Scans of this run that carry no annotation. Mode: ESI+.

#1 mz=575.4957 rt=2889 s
strong (>30%): 575.4960 95.0844 109.0998 121.0995 123.1153 135.1150 97.1000
medium (5-30%): 93.0687 137.1306 149.1305

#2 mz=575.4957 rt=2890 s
strong (>30%): 339.3607 319.3338 237.2432 263.3005 265.3035 313.2536
medium (5-30%): 248.9859 239.1395 501.5761 245.1326

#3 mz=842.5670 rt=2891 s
strong (>30%): 824.4801 783.4558 825.9452 230.8852 807.8746 184.0523
medium (5-30%): 597.0342 600.3533 440.4137 657.5905

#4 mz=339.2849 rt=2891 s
strong (>30%): 339.2844
medium (5-30%): 95.0843 121.0995 97.0999 135.1149 109.0997 149.1303 107.0841 111.1153 93.0687

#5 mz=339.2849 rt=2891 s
strong (>30%): 265.2635 247.2257
medium (5-30%): 135.0879 95.1012 121.0881 149.1772 109.1052 81.1043 111.1049 321.2886

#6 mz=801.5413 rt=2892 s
strong (>30%): 184.0833 730.3086 784.2919 618.3900 461.2858 184.9698 629.7714 742.4138
medium (5-30%): 783.6366 687.5514

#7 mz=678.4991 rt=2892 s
strong (>30%): 184.0221
medium (5-30%): 185.0760 623.3806 662.4298 495.4677 663.6362 441.5128 652.4366 624.0456 305.3597

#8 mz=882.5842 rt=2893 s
strong (>30%): 864.6863 625.6330 258.1980 543.2899 427.2718 818.3926 781.5415 446.2826
medium (5-30%): 823.5380 785.4894

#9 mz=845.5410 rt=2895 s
strong (>30%): 585.5182
medium (5-30%): 521.5315 264.2703 505.0524 265.2102 827.6282 269.1335 520.4847
weak (<5%): 502.6587 559.4146

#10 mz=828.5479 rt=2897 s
strong (>30%): 183.9983 608.5889 810.5712
medium (5-30%): 794.7197 769.3046 768.6165 477.5434 796.7900 235.1178 741.6813

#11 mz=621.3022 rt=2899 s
strong (>30%): 565.2425 509.1592 433.2128
medium (5-30%): 335.2514 271.2539 241.1856 603.8724
weak (<5%): 321.0608 377.1751 566.2749

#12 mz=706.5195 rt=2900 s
strong (>30%): 183.9971
medium (5-30%): 185.0013 186.0171
weak (<5%): 482.4015

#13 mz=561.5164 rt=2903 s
strong (>30%): 543.5289 281.2738 321.2620 225.2576 319.3147
medium (5-30%): 307.3184 519.2231 141.0670 127.1372 552.0294

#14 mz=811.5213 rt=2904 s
strong (>30%): 793.6670
medium (5-30%): 751.5483 184.0885 573.3304 750.5465 509.3708 419.7972 626.6892 523.5213 657.5452

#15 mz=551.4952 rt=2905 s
strong (>30%): 551.4947 95.0843 109.0997
medium (5-30%): 239.2332 123.1151 97.0999 137.1306 111.1153
weak (<5%): 221.2233 151.1459

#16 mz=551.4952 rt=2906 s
strong (>30%): 239.1669
medium (5-30%): 495.3575 137.0584 123.0724 221.1856 151.1121
weak (<5%): 533.4926

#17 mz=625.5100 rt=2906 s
strong (>30%): 339.2847 625.5098
medium (5-30%): 95.0844 119.0840 121.0996 109.0998 203.1764 135.1150 133.0993 91.0532

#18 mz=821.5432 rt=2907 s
strong (>30%): 184.0705
medium (5-30%): 339.2824 185.0737 340.2875 556.8880
weak (<5%): 436.5355 782.9684 185.8175 225.0550 584.1280

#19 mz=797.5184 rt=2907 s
strong (>30%): 339.2844 120.9645
medium (5-30%): 459.2415 184.0705 361.2661 194.9998
weak (<5%): 95.0843 135.1149 121.0995 265.2487

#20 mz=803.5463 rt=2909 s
strong (>30%): 744.6033
medium (5-30%): 699.4506 620.4974 743.6309 729.4465 705.7234 713.7018 322.2146 785.8002 746.7994

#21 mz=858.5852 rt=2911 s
strong (>30%): 184.0602 601.6481 840.7078 673.5620 841.6094 488.3128
medium (5-30%): 771.6511 487.4960 490.1568 675.6812

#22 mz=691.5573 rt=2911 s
strong (>30%): 184.0704
medium (5-30%): 185.0741 186.0747

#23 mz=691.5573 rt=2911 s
strong (>30%): 184.0021
medium (5-30%): 673.6740 185.0751 186.0765
weak (<5%): 674.6605 675.6603 632.5537

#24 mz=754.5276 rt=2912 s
strong (>30%): 183.9910
medium (5-30%): 185.0728 737.4603
weak (<5%): 696.7255 694.5211 614.9738 570.4368 569.4467

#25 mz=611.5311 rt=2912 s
strong (>30%): 97.0999 111.1153
medium (5-30%): 95.0843 611.5391 109.0997 356.0658 121.0995 125.1307 355.0641 123.1149

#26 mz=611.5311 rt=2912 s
strong (>30%): 269.2333 307.3846 287.2755 289.3524
medium (5-30%): 281.3423 203.1664 357.1922 379.4118 355.2705 201.1979

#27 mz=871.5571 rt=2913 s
strong (>30%): 283.0154 184.0704
medium (5-30%): 611.5344 109.0998 97.0996 709.5289 343.2520 95.0839 313.2488 120.9635

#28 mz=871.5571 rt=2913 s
strong (>30%): 611.5299
medium (5-30%): 282.9936 505.2521 853.5432 835.9159 612.4368
weak (<5%): 629.5681 613.1868 585.3461 487.4288

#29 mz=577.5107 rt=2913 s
strong (>30%): 577.5104 95.0843 109.0998 97.0999
medium (5-30%): 123.1152 265.2487 121.0995 135.1149 111.1153 239.2333

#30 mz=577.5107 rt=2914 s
strong (>30%): 265.2429 321.3350 239.1611
medium (5-30%): 503.5852 247.2535 163.1514 266.2443 151.1057 165.2081 135.1248

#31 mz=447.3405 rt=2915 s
strong (>30%): 289.1282 141.0576
medium (5-30%): 307.1248 85.1001 148.9589

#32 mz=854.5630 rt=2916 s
strong (>30%): 767.6024 837.8450 184.0668
medium (5-30%): 836.7025 309.3710 634.5359 796.8774 627.6262 223.2158 241.2872

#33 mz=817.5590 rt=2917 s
strong (>30%): 757.5424 800.4795 505.2367 478.4036 575.4872 747.0691 659.5687 731.4647 799.6487 719.5458

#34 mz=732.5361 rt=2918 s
strong (>30%): 184.0087
medium (5-30%): 184.9636 185.9986 732.5388
weak (<5%): 714.6488 715.6591 495.5359

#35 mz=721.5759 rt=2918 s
strong (>30%): 183.9247
medium (5-30%): 703.5721 705.5505
weak (<5%): 704.6846

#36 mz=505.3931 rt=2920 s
strong (>30%): 487.3704 488.3312 445.1492
medium (5-30%): 363.4337 383.1061 423.7134 420.2680 266.2693 221.1355 429.1848

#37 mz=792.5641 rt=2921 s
strong (>30%): 586.0999 609.5072 746.6130
medium (5-30%): 748.9518 705.3722 774.5037 426.4091 733.5321 540.5854 651.7865

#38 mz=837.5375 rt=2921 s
strong (>30%): 819.7175 652.5665
medium (5-30%): 778.6333 743.2773 499.3379 777.5148 568.5540 752.6610 577.6859 651.6220

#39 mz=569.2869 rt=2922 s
strong (>30%): 513.2292
medium (5-30%): 457.1338 514.3370

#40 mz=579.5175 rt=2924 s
strong (>30%): 95.0844 109.0998 579.5177 97.1000 96.0877
medium (5-30%): 123.1153 121.0996 135.1150 110.1032 111.1154

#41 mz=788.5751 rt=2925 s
strong (>30%): 582.1199 184.0788 770.6696
medium (5-30%): 583.1350 729.6688 522.3596 478.4558 476.3542 520.3435 755.2358

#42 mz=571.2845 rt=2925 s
strong (>30%): 459.1600
medium (5-30%): 403.0980 515.2218 458.1659

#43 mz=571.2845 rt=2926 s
strong (>30%): 515.2581
medium (5-30%): 514.5847 459.1552
weak (<5%): 553.4855 243.1045

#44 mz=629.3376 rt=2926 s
strong (>30%): 340.2967 629.3459
medium (5-30%): 341.2600 346.3593 203.1402 285.2522 388.2454 205.1760 526.5723 372.4301

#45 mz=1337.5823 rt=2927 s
strong (>30%): 701.2859 1024.6608
medium (5-30%): 1320.0941 1279.7701 1131.7433 1105.3987 700.4208 966.8777 491.5363 701.9000

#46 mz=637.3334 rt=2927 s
strong (>30%): 637.3323 431.1687
medium (5-30%): 367.1983 311.1365 337.1880 375.1071
weak (<5%): 281.1263 385.2086 255.0746 353.1829

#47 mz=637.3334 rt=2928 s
strong (>30%): 431.1942 375.1221
medium (5-30%): 367.2388
weak (<5%): 581.2836 337.2049 311.1675 417.1770 353.1996 385.2416

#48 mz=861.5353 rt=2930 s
strong (>30%): 283.0146 284.0176
medium (5-30%): 285.0193 184.0702 579.5145 265.0038 109.0997 95.0842
weak (<5%): 203.0510 585.3740

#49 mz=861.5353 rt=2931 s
strong (>30%): 282.9794 284.0565 601.6841 578.6738
medium (5-30%): 285.0046 579.6666 591.4604 622.4329 843.4528 577.4651

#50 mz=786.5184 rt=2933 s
strong (>30%): 768.6345 184.0261 603.5264
medium (5-30%): 769.6969 727.6698 777.1777 636.6232 606.8499 613.5093 601.6945

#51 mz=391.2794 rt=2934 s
strong (>30%): 376.4150 139.0152 271.0953 295.2152 314.1616 334.7801 285.2452 345.2365 294.3133
medium (5-30%): 250.9491

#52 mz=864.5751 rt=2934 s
strong (>30%): 846.4702 864.5754 722.1226 763.5250 847.4949
medium (5-30%): 782.7402 741.3695 281.2690 750.8959 804.8856

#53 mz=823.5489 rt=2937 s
strong (>30%): 184.0705 222.0100
medium (5-30%): 365.2985 185.0739 120.9645 339.2825 459.2430 485.2586
weak (<5%): 453.4551 753.9012

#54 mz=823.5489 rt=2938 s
strong (>30%): 722.4753 605.4715 459.4224 745.6892 267.0131 763.4092 387.1935 485.3436 721.5997 761.8867

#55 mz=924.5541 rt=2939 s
strong (>30%): 706.4969 664.5330 906.7560 488.3003 707.7263
medium (5-30%): 730.6523 663.6938 907.5211 602.5027 626.5570

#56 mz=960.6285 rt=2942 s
strong (>30%): 942.5930 943.9647
medium (5-30%): 718.7963 673.2848 652.6128 872.0276 941.7030 862.7396 929.3855 589.7264

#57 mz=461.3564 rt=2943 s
strong (>30%): 303.1759 289.2615 141.1039 155.1690 321.3103 307.2619
medium (5-30%): 99.0588 444.3748 302.1624 237.2915

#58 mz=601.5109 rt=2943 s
strong (>30%): 313.2689 601.5093 95.0842 109.0996 121.0994 93.0686
medium (5-30%): 107.0840 135.1148 123.1151 97.0999

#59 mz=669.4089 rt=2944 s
strong (>30%): 652.6624 260.7127 651.6936 629.2197 661.3364 614.2275 413.2248
medium (5-30%): 613.2844 362.0289 396.2784

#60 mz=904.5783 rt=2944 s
strong (>30%): 886.6948 846.4529 844.4685 644.4667 852.4772 578.3201 887.7422 868.9380 885.8241 732.5194

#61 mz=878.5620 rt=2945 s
strong (>30%): 860.9497 822.5139 818.4670 695.9520 301.0226 859.8785 606.5035 832.6920 660.4373 856.8348

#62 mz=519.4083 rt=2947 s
strong (>30%): 504.2697 262.3028 502.6593 272.2562 393.0600 265.3155 489.5484 503.2803 309.2779 227.1305

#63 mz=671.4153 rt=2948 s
strong (>30%): 612.6091 653.6992 613.6143 375.0440 654.5951 369.4090
medium (5-30%): 184.0563 415.2787 562.7133 608.4312

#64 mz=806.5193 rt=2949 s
strong (>30%): 184.0707
medium (5-30%): 185.0742 102.0537 186.0747 607.4980
weak (<5%): 533.4628

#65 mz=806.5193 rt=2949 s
strong (>30%): 588.4161 607.6324 788.6611 705.5212 370.2916 625.8442
medium (5-30%): 624.6753 789.6260 551.5980 609.6972

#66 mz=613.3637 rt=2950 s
strong (>30%): 501.2390 500.2359
medium (5-30%): 557.3005 445.1778 444.1743 556.2980 499.2338

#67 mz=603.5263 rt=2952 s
strong (>30%): 265.2333 321.2440
medium (5-30%): 529.5434 247.1776 314.3018 342.3615 303.2268 163.1105 343.3019 341.2961

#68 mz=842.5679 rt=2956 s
strong (>30%): 824.8225 787.4858 697.3875 659.6956 184.1103 766.5667 482.4949 782.4381 561.7620 806.6661

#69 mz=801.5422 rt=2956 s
strong (>30%): 184.0244 783.7242
medium (5-30%): 219.1238 184.9967 785.4358 489.3171 542.5970 742.7938 462.2212 784.6493

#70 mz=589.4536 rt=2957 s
strong (>30%): 313.3192 327.3593
medium (5-30%): 319.3734 265.3125 516.6547 339.3472 253.2709 571.4495 307.2352 333.2932

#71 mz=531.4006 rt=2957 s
strong (>30%): 345.2507 273.1589 291.2443 516.3987
medium (5-30%): 513.3109 319.2666 363.2131 157.0423 478.2495 510.1075

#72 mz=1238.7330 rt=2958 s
strong (>30%): 972.5194 1164.9102 548.7344 730.8843 1177.2507
medium (5-30%): 636.1512 1151.1462 673.3670 522.4153 1146.8090

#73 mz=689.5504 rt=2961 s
strong (>30%): 425.7222 184.0883 665.2908
medium (5-30%): 671.6367

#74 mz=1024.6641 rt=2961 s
strong (>30%): 1006.6990 520.6304
medium (5-30%): 844.7273 538.6345 862.7584
weak (<5%): 682.6321

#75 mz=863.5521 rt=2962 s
strong (>30%): 521.6375 845.5607 846.5421 285.1234 578.7628 805.0967 603.7237
medium (5-30%): 599.4568 607.4659 803.6073

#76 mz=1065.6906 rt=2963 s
strong (>30%): 903.4458 1047.9055 453.1395
medium (5-30%): 1005.5159 1029.7784 824.2791 499.6878 943.0093 1035.6447 487.8804

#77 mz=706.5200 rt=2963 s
strong (>30%): 184.0707
medium (5-30%): 185.0743 186.0750

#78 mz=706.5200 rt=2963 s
strong (>30%): 183.9708
medium (5-30%): 185.0210 185.9402
weak (<5%): 482.3930 688.5376

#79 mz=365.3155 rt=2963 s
strong (>30%): 365.3155
medium (5-30%): 159.1145 157.0990 95.0844
weak (<5%): 109.0998 123.1152 171.1144 97.1000 197.1296 137.1305

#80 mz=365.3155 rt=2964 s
strong (>30%): 365.3154 159.0318 157.0745
medium (5-30%): 347.3315 291.2568 253.2111 239.2389 185.0799 193.1786 211.1032

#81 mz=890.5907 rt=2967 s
strong (>30%): 872.5997 633.5765 258.1094 789.7402 672.3766 832.5380
medium (5-30%): 855.9247 307.2819 816.6796 820.8623

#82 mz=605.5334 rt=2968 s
strong (>30%): 95.0844 109.0998 97.1000 121.0996 135.1149 96.0877
medium (5-30%): 122.1029 107.0842 93.0687 136.1183

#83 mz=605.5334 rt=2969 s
strong (>30%): 266.2893 265.1967 248.2629 267.3158 322.3076 323.3365
medium (5-30%): 531.5205 135.0880 321.2680 191.1951

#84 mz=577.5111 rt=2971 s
strong (>30%): 577.5100 95.0843 109.0997
medium (5-30%): 97.0999 121.0994 135.1148 123.1151 265.2485 111.1152 239.2330

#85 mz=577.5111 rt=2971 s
strong (>30%): 265.1975 239.1700 237.1846
medium (5-30%): 503.5180 267.2088 321.2640 247.2388 135.1210 266.2947 521.4357

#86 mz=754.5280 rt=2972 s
strong (>30%): 183.9495
medium (5-30%): 694.4747 695.4485

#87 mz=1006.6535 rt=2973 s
strong (>30%): 264.2654
medium (5-30%): 282.2756 252.2657 520.5023 265.2689 504.5074 502.4918
weak (<5%): 256.2606

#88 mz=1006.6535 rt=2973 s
strong (>30%): 520.5518 502.5163 264.2515 844.7015
medium (5-30%): 682.6069 504.5734
weak (<5%): 490.5625

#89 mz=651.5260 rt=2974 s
strong (>30%): 651.5247 95.0844 91.0531 184.0707 131.0837 109.0998 119.0840 93.0687 117.0683 105.0685

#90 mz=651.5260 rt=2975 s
strong (>30%): 341.3032 651.5342
medium (5-30%): 367.3127 293.2242 267.1979 184.0458 171.1183 197.0829 157.0280 211.0878

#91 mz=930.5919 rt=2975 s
strong (>30%): 286.9182 670.7410 914.9884 689.6146 912.6309 885.5878 911.8147 909.4158 599.1827 756.5295

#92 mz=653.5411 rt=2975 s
strong (>30%): 95.0844 653.5398 121.0996 91.0531 109.0998 119.0840 135.1150 105.0686 93.0687 133.0994

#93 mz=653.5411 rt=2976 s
strong (>30%): 653.5439 371.2954 339.2584
medium (5-30%): 265.2725 203.1914 321.2499 315.3348 297.2820 201.1560 342.3058

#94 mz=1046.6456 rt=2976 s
strong (>30%): 884.6808
medium (5-30%): 885.7052 498.3641 499.3591

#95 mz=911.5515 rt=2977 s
strong (>30%): 341.3004 367.2586 311.2325 651.5245 283.0150 184.0707 911.5544 293.2217
medium (5-30%): 385.2682 269.2236

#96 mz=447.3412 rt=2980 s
strong (>30%): 149.0211 165.0885
medium (5-30%): 429.3662 135.0786
weak (<5%): 181.0845 184.0690

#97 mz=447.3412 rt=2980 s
strong (>30%): 429.4514 289.1773 141.1142
medium (5-30%): 165.0914 307.3100 149.0117
weak (<5%): 405.3547 411.4054 318.1273 302.0890

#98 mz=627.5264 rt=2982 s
strong (>30%): 339.2844 627.5250 95.0843 121.0995 109.0997 341.3003 93.0687 107.0841 135.1149
medium (5-30%): 97.0999

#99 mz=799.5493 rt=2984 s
strong (>30%): 697.9175 525.4435 767.9001 743.5743 716.5828 781.9448
medium (5-30%): 755.8901 531.3820 763.8531 741.1471

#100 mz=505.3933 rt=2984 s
strong (>30%): 486.1963 491.7339 417.2883 369.3013 487.2233 385.2225 489.2593
medium (5-30%): 175.1209

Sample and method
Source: Homo sapiens
Acquired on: LTQ Orbitrap Velos
Preparation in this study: MPLEx chloroform/methanol extraction of cell monolayers; lipid (organic) phase analysed by LC-MS/MS on an LTQ Orbitrap Velos, positive mode, C18 (HSST3) column.
Study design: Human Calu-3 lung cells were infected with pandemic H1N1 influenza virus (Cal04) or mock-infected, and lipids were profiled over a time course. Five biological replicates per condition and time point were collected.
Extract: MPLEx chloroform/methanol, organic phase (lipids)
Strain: Calu-3
Treatment: mock infection
Material: cultured lung cells, lipid extract
Method: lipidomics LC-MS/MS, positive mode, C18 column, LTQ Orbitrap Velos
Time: 24 h
Dataset: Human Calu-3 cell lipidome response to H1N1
